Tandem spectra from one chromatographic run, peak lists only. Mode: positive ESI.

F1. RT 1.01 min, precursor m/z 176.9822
158.968:100 174.976:87 176.980:67 156.965:46 122.950:45 140.960:34 138.952:31 120.941:18 101.950:17 136.973:15 164.979:14 168.965:14 113.969:13 124.949:13 141.949:13 157.966:13 139.950:13 116.932:12 135.941:12 114.946:12 121.953:11 160.909:11

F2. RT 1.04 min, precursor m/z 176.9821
176.980:100 140.960:91 158.968:51 122.949:39 138.958:31 120.952:29 174.976:21 156.965:17 150.955:14 90.948:11 123.945:10 172.967:9 159.024:9 139.961:9 142.965:9 139.944:8 114.970:8 119.086:8 137.970:8 141.956:8 128.940:8 109.100:7

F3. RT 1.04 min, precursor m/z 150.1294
135.104:100 134.096:89 106.065:33 120.080:31 116.932:25 97.990:20 119.073:20 94.062:18 150.130:16 148.004:9 137.039:6 135.040:5

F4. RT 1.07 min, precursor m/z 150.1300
135.106:100 120.082:51 134.097:44 150.130:42 109.090:17 142.987:17 134.944:15 135.163:15 136.102:14 136.946:14 136.971:14 121.095:13 116.932:12 119.069:12 107.074:9 106.906:9 144.909:8 135.001:7 105.072:6

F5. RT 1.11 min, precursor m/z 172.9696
133.979:100 156.962:98 115.970:83 134.941:57 124.974:52 152.954:52 138.951:45 142.985:41 116.933:37 134.979:37 125.977:31 106.963:21 108.851:20 116.968:19 135.978:19 154.955:19 120.940:17 122.098:17 170.964:17 95.088:17 124.996:16 114.945:16

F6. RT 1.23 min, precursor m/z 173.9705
156.962:100 133.978:96 124.973:43 106.964:42 142.985:35 170.968:31 163.971:27 136.938:26 138.955:25 118.963:19 134.941:19 109.102:18 97.957:18 116.970:18 115.971:17 155.952:16 128.931:16 157.962:16 135.962:16 107.052:16 125.981:15 149.940:15

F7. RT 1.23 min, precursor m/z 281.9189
263.905:100 269.922:50 198.912:46 237.880:40 245.895:37 227.888:33 209.876:29 234.932:28 262.933:26 193.925:25 212.877:25 269.885:22 203.905:22 252.020:22 161.903:21 239.945:21 244.913:20 252.909:20 208.883:20 258.923:20 261.914:20 207.920:19

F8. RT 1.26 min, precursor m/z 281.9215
263.904:100 245.892:46 227.884:44 262.930:43 226.903:32 265.906:32 201.946:28 264.907:28 247.890:26 122.067:24 269.917:24 230.958:23 252.950:23 261.913:22 178.925:21 269.991:20 267.922:19 268.932:19 156.000:19 136.057:18 270.953:18 228.924:18

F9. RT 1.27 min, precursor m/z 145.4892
133.980:100 106.965:77 124.975:74 142.986:53 115.969:51 97.959:45 134.942:37 134.979:33 88.951:28 110.970:25 120.947:24 126.971:24 137.965:22 116.971:21 143.986:20 90.948:18 97.991:18 116.931:18 125.972:18 135.976:17 107.960:17 124.014:15

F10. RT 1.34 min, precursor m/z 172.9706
142.985:100 156.963:85 124.974:80 134.940:62 138.952:52 133.979:51 152.955:50 116.932:47 115.968:25 106.965:24 143.983:23 136.087:19 127.940:16 164.984:16 154.978:15 172.972:15 116.991:14 132.030:14 165.980:14 170.955:14 125.973:14 145.951:13

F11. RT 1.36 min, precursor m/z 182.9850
133.980:100 124.972:69 142.984:53 97.972:31 115.967:31 136.957:20 128.961:18 143.986:18 154.982:18 88.953:18 106.965:18 160.975:18 100.945:17 134.945:17 154.903:17 152.952:16 165.058:15 170.956:15 113.964:15 116.927:15 164.974:15 172.959:15

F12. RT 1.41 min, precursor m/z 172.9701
133.980:100 156.961:65 134.941:62 124.975:47 138.956:44 115.969:39 142.984:38 116.931:35 134.978:27 152.954:25 154.956:24 153.950:18 172.969:16 88.957:14 144.983:14 134.006:14 143.983:13 116.998:13 147.001:13 134.080:13 164.979:13 107.966:13

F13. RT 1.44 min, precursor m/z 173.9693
156.963:100 138.951:68 115.969:45 142.986:44 124.974:42 133.980:33 136.940:27 157.960:19 135.983:17 106.964:16 139.952:16 116.970:15 97.959:15 88.953:15 90.907:14 116.930:14 150.970:14 163.958:14 170.961:14 126.975:14 154.959:14 125.972:13

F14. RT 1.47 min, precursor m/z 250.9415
234.947:100 212.925:35 216.935:34 206.931:26 248.945:21 170.930:19 247.920:19 203.912:19 214.919:18 178.947:17 148.996:17 209.936:17 239.930:16 210.921:16 194.905:15 186.925:15 198.926:15 179.000:15 250.945:14 106.037:14 194.937:14 97.992:13

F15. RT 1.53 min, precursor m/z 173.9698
156.963:100 138.950:79 133.980:65 124.974:58 142.985:54 115.966:45 97.959:22 134.942:19 136.950:16 133.889:15 111.964:15 106.961:15 125.979:15 88.950:14 146.931:14 163.961:14 140.959:14 157.959:14 130.966:13 154.957:13 120.941:12 127.946:12

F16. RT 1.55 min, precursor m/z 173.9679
156.962:100 133.980:87 138.951:68 142.985:43 115.966:37 134.943:33 124.974:29 117.930:26 97.960:22 136.936:21 152.952:21 134.980:16 116.966:16 155.972:16 163.961:16 125.114:15 135.944:15 154.958:15 135.971:15 147.972:14 170.964:14 112.952:14

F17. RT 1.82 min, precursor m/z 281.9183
263.905:100 245.898:38 198.912:37 269.917:37 270.925:33 235.868:25 263.949:24 272.929:24 242.915:23 199.923:22 101.988:22 183.935:22 200.912:22 185.892:20 270.954:20 197.914:19 213.906:19 98.112:19 206.877:19 244.927:19 272.884:18 134.941:18

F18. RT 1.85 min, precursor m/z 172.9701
156.962:100 134.941:95 115.969:48 133.979:46 142.987:43 136.940:33 116.933:32 124.974:32 163.963:29 138.955:27 170.963:26 134.978:22 152.952:18 88.951:16 144.983:14 127.942:13 113.969:13 97.958:13 145.954:12 126.968:12 164.960:12 107.962:11

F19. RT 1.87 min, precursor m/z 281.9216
263.907:100 245.895:88 244.931:51 252.915:26 231.935:24 227.887:23 246.894:22 269.923:22 279.923:21 136.068:20 192.956:19 160.985:19 261.050:19 233.937:19 196.896:18 259.939:18 189.039:18 252.946:18 238.879:18 239.938:18 264.903:18 133.061:18

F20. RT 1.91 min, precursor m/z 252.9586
234.948:100 252.955:65 198.932:61 200.926:49 216.933:43 236.946:33 168.924:28 221.941:26 158.929:24 212.921:24 138.928:24 248.942:24 211.966:23 134.945:22 167.077:22 200.952:21 229.900:20 231.924:20 232.036:20 232.967:20 194.960:19 217.930:19

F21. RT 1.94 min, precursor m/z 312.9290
294.917:100 296.913:33 312.926:31 269.918:28 260.924:27 272.892:22 264.871:22 284.910:22 275.152:19 300.913:19 262.896:18 225.964:17 231.932:17 276.034:17 282.891:17 295.913:17 230.930:16 276.900:16 277.907:16 254.944:16 263.868:16 286.878:15

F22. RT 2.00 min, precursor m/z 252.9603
236.948:100 234.947:69 200.926:33 216.940:32 198.923:29 132.962:21 217.932:19 206.897:19 235.951:19 169.942:19 218.939:19 231.932:19 221.923:18 101.948:18 142.939:18 163.963:18 194.910:17 182.951:17 235.153:17 174.923:17 203.938:17 96.016:16

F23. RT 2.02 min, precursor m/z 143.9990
133.980:100 124.975:93 97.957:64 115.970:62 116.931:45 138.953:43 134.013:36 134.938:36 107.957:34 111.964:34 98.960:33 134.982:31 106.961:29 139.953:29 128.058:29 88.953:28 120.957:18 135.937:16 89.102:15 92.918:12 130.843:8

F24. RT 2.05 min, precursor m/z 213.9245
142.984:100 124.975:81 106.963:70 133.980:62 88.952:50 97.957:45 115.968:43 163.966:39 152.954:38 134.980:29 155.957:29 194.918:29 186.941:27 143.955:24 154.957:24 203.943:23 172.963:23 137.946:23 144.986:23 143.987:22 200.949:21 150.955:21

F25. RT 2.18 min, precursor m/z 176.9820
158.971:100 176.981:82 140.958:69 122.948:67 174.976:64 156.967:43 138.955:34 159.966:25 150.955:24 120.953:22 96.959:16 145.951:15 125.993:15 142.951:14 116.985:13 171.964:13 101.951:13 116.933:13 120.924:13 154.990:13 160.090:13 132.907:12

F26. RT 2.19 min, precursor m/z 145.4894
133.980:100 106.964:25 97.959:22 124.975:21 115.968:19 116.929:19 116.970:18 134.942:18 134.974:18 120.940:16 142.982:16 107.960:15 108.957:10 114.958:10 88.951:9 118.066:9 97.991:9 135.981:9 121.021:9 138.948:8 108.984:7 136.941:6

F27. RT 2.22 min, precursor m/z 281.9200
263.903:100 227.886:54 136.062:26 237.882:22 238.919:21 260.917:19 182.935:18 281.920:18 236.872:17 261.913:17 262.928:17 116.966:16 164.877:16 216.927:16 141.016:16 198.913:16 226.917:16 200.926:15 242.885:15 235.938:15 266.019:15 278.928:15

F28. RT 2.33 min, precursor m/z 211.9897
133.979:100 106.964:58 88.953:57 134.975:48 124.976:38 115.969:37 152.952:31 172.974:26 190.924:23 160.915:22 133.084:21 142.984:21 181.919:19 173.967:19 194.915:18 125.014:18 133.955:18 143.986:18 198.911:18 164.974:18 172.959:18 164.905:17

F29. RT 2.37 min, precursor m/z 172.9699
138.951:100 133.978:60 134.942:57 142.985:49 124.976:46 156.963:46 97.960:43 115.968:41 170.964:31 152.953:30 116.934:27 134.975:18 135.941:18 106.965:16 111.960:16 160.002:14 164.982:14 124.889:13 100.937:12 160.950:12 162.956:11 107.984:11

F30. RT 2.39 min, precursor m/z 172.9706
156.962:100 142.985:94 133.980:76 134.943:71 124.974:70 138.952:49 115.969:45 170.966:37 106.964:37 116.931:36 152.951:34 153.970:30 97.957:30 163.964:25 134.976:20 133.907:18 127.011:18 154.950:18 124.998:17 120.927:16 91.904:16 136.957:15

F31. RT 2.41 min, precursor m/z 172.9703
133.979:100 156.962:88 138.953:75 142.985:61 134.943:57 124.975:57 115.968:48 152.951:37 106.963:31 113.943:26 116.930:23 135.979:20 134.980:19 92.902:16 153.046:16 107.960:16 163.969:15 97.959:15 113.024:14 120.927:14 154.953:14 164.979:13

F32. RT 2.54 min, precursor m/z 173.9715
156.962:100 138.952:49 124.974:42 142.985:42 115.969:41 133.979:39 106.963:30 97.958:23 157.962:19 144.000:17 125.979:17 134.975:16 152.960:15 126.019:15 86.012:14 172.107:14 100.955:14 127.975:14 143.979:14 153.970:14 135.971:13 162.974:13

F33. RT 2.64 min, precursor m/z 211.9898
133.979:100 142.987:85 124.978:36 172.969:32 170.965:30 106.963:27 115.969:27 154.960:26 191.945:18 182.938:17 155.920:16 198.907:16 109.038:14 199.932:14 99.974:13 127.946:13 97.959:13 196.907:13 116.968:13 172.928:12 197.942:12 204.943:12

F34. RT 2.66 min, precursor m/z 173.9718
97.956:100 156.964:58 138.952:48 115.969:44 124.975:41 133.978:37 106.963:32 113.940:25 158.122:20 116.985:19 142.987:19 149.996:19 102.945:18 139.953:18 88.953:18 135.978:17 102.959:16 157.962:16 172.128:15 134.978:15 157.060:15 134.940:14

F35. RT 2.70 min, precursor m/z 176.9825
176.980:100 140.962:85 156.970:71 158.970:68 122.950:62 138.951:51 120.952:50 174.977:45 150.954:44 116.932:30 148.945:26 159.967:23 150.980:23 112.983:21 144.964:21 166.966:20 123.946:19 160.966:19 124.951:17 142.963:17 101.936:17 139.950:17

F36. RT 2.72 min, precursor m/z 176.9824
176.981:100 140.959:84 122.949:70 158.970:60 174.980:43 156.967:31 138.956:27 150.962:23 120.952:18 133.979:17 162.979:16 160.973:13 141.961:13 157.959:13 101.950:13 125.990:12 168.969:11 105.932:10 134.940:10 161.903:10 123.946:10 159.959:10

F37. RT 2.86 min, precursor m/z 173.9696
156.962:100 115.968:53 138.951:51 142.985:48 133.928:45 124.975:42 133.980:38 157.962:34 134.943:28 106.964:24 125.968:24 167.960:21 139.952:20 158.977:20 97.957:19 153.953:19 116.931:19 88.955:18 130.966:18 120.953:18 124.894:18 143.988:18

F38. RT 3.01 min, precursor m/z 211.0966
142.984:100 133.981:51 124.975:45 106.965:41 134.943:33 186.936:30 143.983:24 205.953:24 113.965:23 134.979:23 115.968:23 183.005:22 125.972:21 160.973:19 172.946:19 168.925:19 178.922:19 145.955:18 172.964:17 136.924:17 204.946:17 111.113:17

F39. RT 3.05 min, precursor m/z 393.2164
294.904:100 347.396:93 273.860:89 372.847:79 296.871:78 97.988:76 313.889:76 207.072:71 391.277:71 305.902:70 274.893:69 149.022:67 208.081:64 327.881:63 282.854:61 287.060:61 276.895:60 345.377:60 255.918:59 303.883:56 347.192:56 304.883:55

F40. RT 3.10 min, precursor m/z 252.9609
234.945:100 198.926:92 236.946:86 221.926:38 200.927:32 105.068:23 231.935:21 174.912:21 239.932:21 178.933:21 180.927:20 198.109:20 228.921:20 216.944:20 171.072:19 199.915:19 116.003:19 151.920:18 240.926:18 135.936:17 170.960:17 190.937:17

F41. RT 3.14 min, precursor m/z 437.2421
437.236:100 243.118:13 377.341:13 261.922:13 295.873:12 398.851:12 323.206:12 335.154:12 360.848:11 311.890:11 302.891:11 311.054:11 366.846:11 385.656:11 350.873:10 380.343:10 120.083:10 231.127:10 147.030:10 310.882:10 324.940:10 326.870:10

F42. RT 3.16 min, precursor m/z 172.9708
138.954:100 156.964:67 115.967:40 88.953:39 116.937:38 152.953:38 124.972:38 113.940:36 142.983:36 133.975:34 154.950:33 134.943:29 111.960:24 106.965:21 164.961:21 155.002:21 136.948:20 101.952:20 117.973:19 164.982:19 166.951:19 163.961:18

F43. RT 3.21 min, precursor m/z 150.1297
135.104:100 134.097:37 150.128:18 121.090:13 93.063:12 120.080:8 107.073:7 101.946:7 97.968:7 136.107:6 119.074:6 148.113:5

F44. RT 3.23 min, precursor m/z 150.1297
135.104:100 134.097:45 150.128:34 136.106:14 137.032:12 120.080:11 133.077:8 105.056:8 92.900:8 106.068:7 119.074:7 116.927:7 137.106:7 97.992:6 104.060:6 116.003:5 107.083:5 144.050:4

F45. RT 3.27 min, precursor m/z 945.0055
739.158:100 748.679:93 942.451:88 668.216:84 818.265:70 842.662:68 732.259:65 522.174:63 922.071:58 923.921:56 928.184:54 835.675:46 940.552:28

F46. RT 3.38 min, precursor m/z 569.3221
431.795:100 398.760:74 184.141:73 173.942:70 267.185:67 387.852:67 321.174:66 371.016:66 460.763:66 415.853:65 198.079:64 176.078:63 183.153:62 408.830:62 469.165:61 335.686:60 417.105:60 481.046:60 402.022:58 302.158:57 486.452:57 454.309:55

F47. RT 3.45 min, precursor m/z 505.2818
505.275:100 502.954:24 375.199:23 438.092:22 461.387:22 445.332:22 321.859:21 388.342:21 309.190:21 353.017:21 496.778:21 399.842:21 130.105:19 317.188:19 457.697:19 472.971:19 169.139:19 496.956:19 395.469:19 442.828:19 431.163:18 482.768:18

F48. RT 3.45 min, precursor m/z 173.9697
133.979:100 156.963:70 152.953:56 124.973:47 127.942:45 115.967:41 89.034:31 138.954:28 119.087:26 97.959:25 142.982:25 106.965:24 115.054:24 135.976:24 164.974:24 153.019:23 134.978:23 138.902:23 145.953:22 139.950:21 135.937:20 158.972:19

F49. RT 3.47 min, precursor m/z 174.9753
156.963:100 174.975:85 140.959:85 158.970:74 138.953:62 122.951:43 133.982:34 168.969:29 165.983:25 143.957:18 125.993:18 136.944:18 157.965:17 134.004:16 152.952:16 163.981:15 125.972:15 150.956:15 107.968:14 160.980:14 120.956:13 126.953:13

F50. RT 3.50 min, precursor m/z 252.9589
234.948:100 218.938:49 158.932:46 236.949:36 175.895:26 252.960:25 214.921:25 216.938:24 200.923:24 191.941:23 229.924:23 199.932:22 235.937:22 115.955:21 239.934:21 121.990:21 226.965:21 161.112:19 169.012:19 169.932:19 192.928:18 236.865:18

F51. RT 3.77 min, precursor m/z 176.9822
176.980:100 140.960:62 122.949:62 174.973:61 158.970:60 120.953:27 156.966:26 138.951:24 170.971:22 150.955:18 131.979:17 162.971:17 109.000:17 136.943:15 101.966:15 159.968:15 97.994:14 141.963:14 145.965:14 116.931:13 124.942:13 134.941:13

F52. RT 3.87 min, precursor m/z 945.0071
833.128:100 836.659:100 842.830:92 811.109:91 810.853:81 857.149:81 880.909:79 790.602:77 736.466:75 920.277:70 205.103:68 229.113:68 809.720:68 814.671:68 827.651:62 928.306:60 805.134:58 815.848:57 715.740:51 739.071:40 751.273:36 830.683:30

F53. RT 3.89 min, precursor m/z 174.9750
174.976:100 122.948:67 156.964:61 158.974:40 138.954:31 120.956:25 140.959:20 124.973:18 134.941:18 106.967:15 133.978:15 104.943:13 168.966:13 99.956:12 116.931:12 142.987:12 132.907:11 146.977:11 148.957:11 150.955:11 168.921:11 135.941:10

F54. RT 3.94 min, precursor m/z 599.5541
436.851:100 499.852:90 231.151:76 140.141:71 427.513:69 553.224:67 540.805:62 400.790:61 430.886:61 506.848:60 467.330:58 279.138:57 463.805:57 515.343:56 543.196:54 157.138:53 349.294:53 468.837:53 492.489:51 509.540:51 487.427:50 413.268:48

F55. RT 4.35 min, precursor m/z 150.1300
135.105:100 134.097:61 120.081:18 150.126:14 136.107:8 139.061:7 93.100:6 132.085:6 134.121:5 97.990:5 148.109:5 119.071:5 134.943:5 93.075:5 107.072:5 133.049:5 133.969:4

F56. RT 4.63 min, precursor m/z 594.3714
576.351:100 578.370:25 577.353:24 558.342:23 594.363:19 104.107:12 132.102:10 559.358:9 105.115:8 311.061:7 300.675:7 426.834:7 573.921:7 470.838:7 379.091:7 194.935:6 403.248:6 572.792:6 576.030:6 388.381:6 427.451:6 484.330:6

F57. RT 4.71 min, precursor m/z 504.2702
502.461:100 116.020:86 139.111:81 402.421:77 450.242:77 341.188:75 398.693:75 283.196:73 182.155:72 282.088:72 304.146:72 389.334:71 411.216:71 319.866:70 486.254:69 98.059:66 278.048:66 489.296:66 488.298:65 298.151:64 342.193:63 398.073:63

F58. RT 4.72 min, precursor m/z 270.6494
197.095:100 231.138:92 244.132:92 222.134:90 235.131:85 105.071:84 253.137:73 195.118:71 207.122:60 240.734:58 223.964:55 225.102:54 225.880:54 209.153:52 206.111:51 204.129:50

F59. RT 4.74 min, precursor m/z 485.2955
412.280:100 294.964:79 433.305:70 413.290:68 424.846:68 406.844:67 350.094:65 431.295:64 455.209:64 354.255:61 394.851:61 414.868:60 355.259:58 406.901:58 448.319:57 214.127:55 405.336:55 319.240:54 397.859:53 432.316:53 439.075:53 383.170:52

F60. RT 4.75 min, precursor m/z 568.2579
277.179:100 351.215:78 352.216:27 278.187:21 295.191:21 431.177:20 364.214:19 184.071:16 565.267:15 231.172:13 383.255:12 249.191:12 507.520:11 566.262:11 106.051:11 153.097:11 227.057:10 111.046:10 371.257:9 499.433:9 500.198:9 181.123:9

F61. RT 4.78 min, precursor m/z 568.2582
277.178:100 351.215:27 249.186:20 278.182:20 104.106:16 201.135:15 135.123:14 457.708:14 260.047:14 203.179:13 337.211:13 426.238:13 431.171:12 227.105:12 383.245:12 486.820:12 565.262:12 406.876:12 232.175:12 416.125:12 505.267:11 319.250:11

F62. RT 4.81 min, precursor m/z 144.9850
133.980:100 97.959:44 142.985:37 123.966:31 115.971:27 106.895:22 142.181:22 88.953:20 110.977:18 121.967:18 106.963:17 122.021:17 133.953:17 134.943:16 135.946:16 142.844:16 131.970:16 103.955:11 104.007:10 105.951:10 134.121:8 119.008:6

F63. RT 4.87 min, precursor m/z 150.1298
135.105:100 134.097:94 150.128:30 136.109:27 120.080:21 103.058:7 121.087:6 122.098:6 93.071:5 124.075:5 106.066:5 137.106:5 123.063:5 97.994:5 134.973:5 148.108:5 134.948:4 133.093:4 116.933:4 135.135:4

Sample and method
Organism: Acropora yongei
Mass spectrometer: maXis
Preparation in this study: Coral tissue extracted in 70% methanol, amitriptyline standard added, methanol blanks on 96-well plates; UPLC C18 with maXis Q-TOF, positive ESI, data-dependent MS/MS.
Method: C18 UPLC, positive ESI, maXis Q-TOF
Material: coral tissue extract
Extract: 70% methanol
Title: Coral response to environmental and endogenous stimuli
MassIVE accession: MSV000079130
